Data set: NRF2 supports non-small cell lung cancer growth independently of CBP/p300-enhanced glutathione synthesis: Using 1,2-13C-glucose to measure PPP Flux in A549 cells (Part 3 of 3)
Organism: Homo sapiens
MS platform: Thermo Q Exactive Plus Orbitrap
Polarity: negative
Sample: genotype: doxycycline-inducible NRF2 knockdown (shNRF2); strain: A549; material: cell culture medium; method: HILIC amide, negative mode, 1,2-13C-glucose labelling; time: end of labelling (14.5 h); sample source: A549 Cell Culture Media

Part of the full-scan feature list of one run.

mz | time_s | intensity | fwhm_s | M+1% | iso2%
235.064 | 56 | 2.6e5 | 3 | - | -
388.816 | 56 | 2.2e5 | 2 | - | -
367.358 | 56 | 2.0e5 | 2 | - | -
386.819 | 56 | 1.8e5 | 2 | - | -
354.855 | 56 | 1.8e5 | 3 | - | -
87.007 | 56 | 1.2e5 | 14 | - | -
353.343 | 56 | 1.2e5 | 2 | - | -
467.214 | 56 | 9.7e4 | 3 | - | -
337.311 | 56 | 9.2e4 | 3 | - | -
381.374 | 56 | 9.2e4 | 3 | - | -
239.129 | 56 | 5.9e5 | 3 | - | -
108.019 | 56 | 2.7e5 | 2 | - | -
169.876 | 56 | 2.6e5 | 2 | - | -
360.299 | 56 | 1.9e5 | 3 | - | -
356.852 | 56 | 1.4e5 | 2 | - | -
234.158 | 56 | 9.6e4 | 2 | - | -
144.922 | 56 | 9.4e4 | 4 | - | -
103.039 | 56 | 7.7e4 | 3 | - | -
311.296 | 56 | 1.1e6 | 3 | 22 | -
388.155 | 56 | 8.7e5 | 3 | 27 | -
343.170 | 56 | 4.0e5 | 2 | - | -
351.185 | 56 | 3.8e5 | 2 | 24 | -
352.858 | 56 | 2.0e5 | 2 | - | -
390.813 | 56 | 1.7e5 | 2 | - | -
309.280 | 56 | 1.5e5 | 2 | - | -
197.962 | 56 | 1.4e5 | 3 | - | -
275.165 | 56 | 1.2e5 | 3 | - | -
363.184 | 56 | 1.2e5 | 4 | - | -
268.094 | 56 | 8.2e4 | 9 | - | -
242.176 | 56 | 1.2e6 | 3 | 14 | -
149.008 | 56 | 5.4e5 | 5 | - | -
521.083 | 56 | 4.0e5 | 4 | - | -
264.160 | 56 | 1.7e5 | 2 | - | -
403.289 | 56 | 1.6e5 | 4 | - | -
201.112 | 56 | 1.0e5 | 5 | - | -
284.112 | 56 | 9.1e4 | 1 | - | -
157.122 | 57 | 1.2e6 | 4 | 10 | -
365.267 | 57 | 8.4e5 | 3 | - | -
390.240 | 57 | 3.0e5 | 3 | - | -
74.989 | 57 | 2.5e5 | 3 | - | -
343.285 | 57 | 1.9e5 | 3 | - | -
93.018 | 57 | 1.6e5 | 3 | - | -
95.979 | 57 | 1.6e5 | 3 | - | -
358.014 | 57 | 1.5e5 | 3 | - | -
263.165 | 57 | 1.4e5 | 3 | - | -
418.326 | 57 | 1.1e5 | 3 | - | -
185.081 | 57 | 1.1e5 | 5 | - | -
523.062 | 57 | 1.0e5 | 2 | - | -
655.068 | 57 | 9.8e4 | 4 | - | -
119.016 | 57 | 1.3e6 | 42 | - | -
68.994 | 57 | 7.4e5 | 3 | - | -
126.904 | 57 | 6.2e5 | 3 | - | -
297.280 | 57 | 4.3e5 | 4 | 25 | -
581.049 | 57 | 3.7e5 | 3 | - | -
277.166 | 57 | 3.6e5 | 2 | - | -
433.066 | 57 | 3.2e5 | 4 | - | -
93.000 | 57 | 3.1e5 | 4 | - | -
421.299 | 57 | 2.6e5 | 4 | - | -
419.051 | 57 | 2.5e5 | 3 | - | -
261.813 | 57 | 2.1e5 | 3 | - | -
217.011 | 57 | 1.9e5 | 17 | - | -
523.080 | 57 | 1.7e5 | 2 | - | -
195.138 | 57 | 1.6e5 | 5 | - | -
221.154 | 57 | 1.6e5 | 3 | - | -
171.831 | 57 | 1.6e5 | 10 | - | -
226.007 | 57 | 1.5e5 | 4 | - | -
323.171 | 57 | 1.3e5 | 2 | - | -
418.254 | 57 | 1.2e5 | 1 | - | -
270.995 | 57 | 1.2e5 | 2 | - | -
183.138 | 57 | 1.2e5 | 8 | - | -
227.004 | 57 | 1.1e5 | 5 | - | -
178.842 | 57 | 1.1e5 | 3 | - | -
131.051 | 57 | 1.0e5 | 2 | - | -
441.252 | 57 | 9.6e4 | 2 | - | -
286.990 | 57 | 8.7e4 | 2 | - | -
265.181 | 57 | 8.4e4 | 2 | - | -
233.154 | 57 | 7.7e5 | 3 | - | -
488.237 | 57 | 6.9e5 | 2 | 39 | -
658.517 | 57 | 6.6e5 | 3 | 56 | -
249.098 | 57 | 5.0e5 | 3 | - | -
381.195 | 57 | 2.9e5 | 3 | - | -
70.816 | 57 | 2.9e5 | 3 | - | -
90.008 | 57 | 2.3e5 | 3 | - | -
567.536 | 57 | 2.1e5 | 3 | - | -
522.083 | 57 | 1.9e5 | 3 | - | -
381.241 | 57 | 1.9e5 | 1 | - | -
327.057 | 57 | 1.8e5 | 7 | - | -
92.020 | 57 | 1.8e5 | 4 | - | -
359.030 | 57 | 1.5e5 | 4 | - | -
171.873 | 57 | 1.2e5 | 5 | - | -
229.050 | 57 | 1.2e5 | 2 | - | -
365.236 | 57 | 1.1e5 | 2 | - | -
240.064 | 58 | 1.0e6 | 3 | - | -
92.024 | 58 | 9.9e5 | 3 | - | -
507.030 | 58 | 8.9e5 | 3 | 42 | 34
389.077 | 58 | 6.2e5 | 3 | - | -
186.113 | 58 | 5.4e5 | 3 | - | -
417.322 | 58 | 5.2e5 | 3 | - | -
410.222 | 58 | 4.9e5 | 3 | - | -
104.024 | 58 | 4.6e5 | 2 | - | -
